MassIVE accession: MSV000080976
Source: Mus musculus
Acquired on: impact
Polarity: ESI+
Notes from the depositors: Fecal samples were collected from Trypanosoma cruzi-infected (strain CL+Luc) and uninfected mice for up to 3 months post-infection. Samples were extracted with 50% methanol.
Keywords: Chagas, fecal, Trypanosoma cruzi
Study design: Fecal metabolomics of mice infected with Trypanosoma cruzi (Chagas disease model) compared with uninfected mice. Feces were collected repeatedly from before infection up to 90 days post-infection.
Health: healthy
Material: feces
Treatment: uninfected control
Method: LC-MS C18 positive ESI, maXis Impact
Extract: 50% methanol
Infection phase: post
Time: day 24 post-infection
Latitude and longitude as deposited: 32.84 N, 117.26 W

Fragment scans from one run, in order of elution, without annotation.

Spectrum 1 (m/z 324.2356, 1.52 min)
mz;INTENSITY [%]
84.0874;17.49
120.0862;14.90
129.1065;17.07
130.0898;13.90
136.0818;18.99
137.0641;89.94
175.1221;21.72
236.1321;100.00
237.1354;17.07
307.2041;16.99

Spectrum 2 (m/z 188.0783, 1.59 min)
mz;INTENSITY [%]
84.0867;33.42
86.1010;18.63
91.0596;15.97
115.0585;53.03
117.0625;20.96
118.0700;100.00
142.0696;18.07
143.0777;75.44
144.0856;30.66
146.0635;28.66

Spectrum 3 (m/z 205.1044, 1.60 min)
mz;INTENSITY [%]
118.0698;86.08
130.0701;16.35
132.0845;33.03
142.0700;20.14
143.0773;43.99
144.0852;55.22
146.0646;100.00
159.0959;15.98
170.0641;18.07
188.0749;19.04

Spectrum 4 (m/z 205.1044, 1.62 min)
mz;INTENSITY [%]
115.0590;18.08
118.0698;100.00
130.0698;17.99
132.0847;30.79
142.0692;23.80
143.0775;44.48
144.0850;42.41
146.0643;95.31
159.0956;17.38
170.0641;20.42

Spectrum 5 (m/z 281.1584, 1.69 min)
mz;INTENSITY [%]
72.0871;18.88
86.1023;12.15
91.0591;23.12
110.0755;13.43
116.0748;28.98
119.0527;20.84
120.0855;19.95
123.0844;18.38
136.0800;100.00
137.0833;13.37

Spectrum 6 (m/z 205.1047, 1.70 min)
mz;INTENSITY [%]
115.0591;20.23
118.0698;100.00
130.0693;18.68
132.0851;30.00
142.0696;24.46
143.0773;43.97
144.0848;40.33
146.0644;90.58
159.0963;16.04
170.0640;16.44

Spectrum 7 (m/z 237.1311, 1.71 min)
mz;INTENSITY [%]
84.0870;7.37
103.0594;8.04
107.0545;16.47
110.0758;10.47
120.0856;100.00
121.0888;13.85
147.1176;6.17
149.0637;6.81
166.0912;17.57
220.1392;6.03

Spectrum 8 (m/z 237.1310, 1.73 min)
mz;INTENSITY [%]
72.0892;5.84
84.0864;9.29
103.0578;10.24
107.0538;24.94
110.0752;5.79
120.0856;100.00
121.0883;4.96
131.0526;6.16
149.0633;4.96
166.0909;9.73

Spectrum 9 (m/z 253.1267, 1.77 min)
mz;INTENSITY [%]
84.0859;15.44
86.1017;10.55
103.0603;20.34
110.0758;17.46
116.0765;9.29
120.0855;100.00
156.0842;8.91
163.0306;9.35
166.0920;20.21
195.1191;9.04

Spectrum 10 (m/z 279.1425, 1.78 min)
mz;INTENSITY [%]
84.0873;11.24
91.0591;11.13
100.0806;18.95
110.0766;14.54
116.0760;23.50
118.0910;13.10
119.0541;23.91
120.0842;12.19
136.0802;100.00
137.0845;13.24

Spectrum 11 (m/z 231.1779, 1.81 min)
mz;INTENSITY [%]
70.0720;43.12
72.0872;49.19
84.0854;12.59
86.1017;100.00
103.0619;10.23
107.0534;7.59
110.0780;7.30
116.0758;20.92
120.0843;8.56
147.1186;8.56

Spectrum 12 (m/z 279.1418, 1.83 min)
mz;INTENSITY [%]
86.1024;11.44
91.0594;15.20
110.0782;11.40
116.0746;22.18
118.0909;12.87
119.0537;29.61
120.0854;22.91
123.0836;22.62
130.0907;12.13
136.0802;100.00

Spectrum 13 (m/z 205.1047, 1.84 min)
mz;INTENSITY [%]
115.0588;20.72
118.0700;100.00
130.0696;19.54
132.0851;29.91
142.0699;21.86
143.0772;48.00
144.0851;43.65
146.0644;94.82
170.0646;17.77
188.0744;15.97

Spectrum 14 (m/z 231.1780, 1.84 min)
mz;INTENSITY [%]
70.0705;26.83
72.0874;41.75
84.0871;25.93
86.1019;100.00
110.0760;8.29
116.0741;8.88
120.0858;9.47
130.0673;8.29
132.1059;8.82
136.0811;10.06

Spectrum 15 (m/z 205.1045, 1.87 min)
mz;INTENSITY [%]
115.0589;19.59
118.0698;97.41
130.0696;16.92
132.0855;35.74
142.0692;23.80
143.0773;50.54
144.0850;50.83
146.0643;100.00
159.0959;16.55
170.0639;19.42

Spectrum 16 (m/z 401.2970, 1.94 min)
mz;INTENSITY [%]
86.1019;62.39
110.0765;14.92
116.0759;30.56
156.0813;15.19
158.0966;22.01
175.1232;100.00
199.1849;43.69
215.1412;17.35
271.1803;57.07
288.2054;15.91

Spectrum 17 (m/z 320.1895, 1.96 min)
mz;INTENSITY [%]
74.0658;13.83
86.1014;31.20
102.0604;28.30
116.0755;100.00
132.1069;47.49
141.0703;38.99
143.0859;21.42
159.0811;42.90
161.0970;38.65
197.1328;13.38

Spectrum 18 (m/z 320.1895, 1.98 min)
mz;INTENSITY [%]
74.0670;13.06
86.1020;23.23
102.0604;29.81
116.0757;100.00
132.1065;34.86
141.0699;35.08
143.0869;19.35
159.0804;35.74
161.0967;32.03
233.1531;14.07

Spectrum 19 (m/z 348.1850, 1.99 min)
mz;INTENSITY [%]
86.1019;48.44
102.0600;22.69
126.0593;67.43
132.1064;29.30
144.0695;51.42
154.0534;20.47
171.0817;39.99
189.0910;100.00
197.1323;22.12
243.1394;27.27

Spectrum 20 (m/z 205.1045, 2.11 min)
mz;INTENSITY [%]
115.0590;19.95
118.0698;100.00
130.0700;17.92
132.0852;33.40
142.0695;23.07
143.0772;49.73
144.0848;45.12
146.0645;93.16
159.0959;16.49
170.0642;17.60

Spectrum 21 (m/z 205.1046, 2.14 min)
mz;INTENSITY [%]
115.0589;20.89
118.0698;100.00
130.0699;18.41
132.0851;30.88
142.0696;23.85
143.0772;47.51
144.0846;43.41
146.0645;91.99
159.0957;16.20
170.0640;17.87

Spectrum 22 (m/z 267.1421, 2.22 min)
mz;INTENSITY [%]
74.0658;12.92
103.0587;4.95
110.0753;6.59
120.0853;100.00
121.0902;9.01
129.1072;6.20
131.0541;7.98
136.0764;4.47
158.1012;4.23
166.0903;22.27

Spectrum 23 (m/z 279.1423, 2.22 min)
mz;INTENSITY [%]
70.0722;4.60
91.0597;11.93
110.0764;6.30
116.0753;17.69
119.0531;15.33
120.0852;18.26
123.0841;4.67
136.0801;100.00
137.0841;7.46
166.0917;3.43

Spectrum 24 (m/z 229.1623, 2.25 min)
mz;INTENSITY [%]
69.0758;8.57
70.0711;35.13
72.0865;27.00
84.0862;13.55
86.1021;91.36
93.0499;4.84
110.0759;11.53
116.0755;100.00
120.0861;5.18
130.0920;6.05

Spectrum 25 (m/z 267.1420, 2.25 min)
mz;INTENSITY [%]
74.0657;21.08
84.0866;6.77
103.0597;5.65
110.0750;7.10
120.0851;100.00
121.0886;11.98
129.1057;6.08
130.0922;5.21
158.1002;7.41
166.0906;24.44

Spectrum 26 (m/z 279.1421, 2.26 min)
mz;INTENSITY [%]
70.0712;5.62
91.0594;17.44
110.0761;5.13
116.0755;29.96
119.0536;19.43
120.0849;14.32
130.0925;3.82
136.0802;100.00
137.0838;9.48
166.0907;3.94

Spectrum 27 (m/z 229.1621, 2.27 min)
mz;INTENSITY [%]
70.0713;49.05
71.0741;5.36
72.0870;16.20
84.0858;8.92
86.1016;77.05
110.0758;13.73
116.0756;100.00
117.0791;7.48
120.0860;5.31
147.1181;5.28

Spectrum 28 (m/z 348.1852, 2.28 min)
mz;INTENSITY [%]
86.1017;21.40
102.0604;32.57
126.0587;68.26
129.0698;30.30
132.1058;46.12
144.0702;41.82
154.0543;35.38
171.0805;59.23
189.0909;100.00
197.1316;24.67

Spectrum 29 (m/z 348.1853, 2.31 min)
mz;INTENSITY [%]
86.1021;25.02
102.0601;28.86
126.0595;59.28
132.1065;30.44
144.0699;41.58
154.0543;30.08
171.0805;46.61
189.0908;100.00
197.1329;20.07
217.0849;19.89

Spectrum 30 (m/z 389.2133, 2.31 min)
mz;INTENSITY [%]
84.0495;68.65
86.1021;54.74
129.0705;74.17
132.1056;68.36
167.0857;65.28
195.0806;53.12
197.1334;43.58
212.1069;100.00
240.1023;52.59
243.1383;73.97
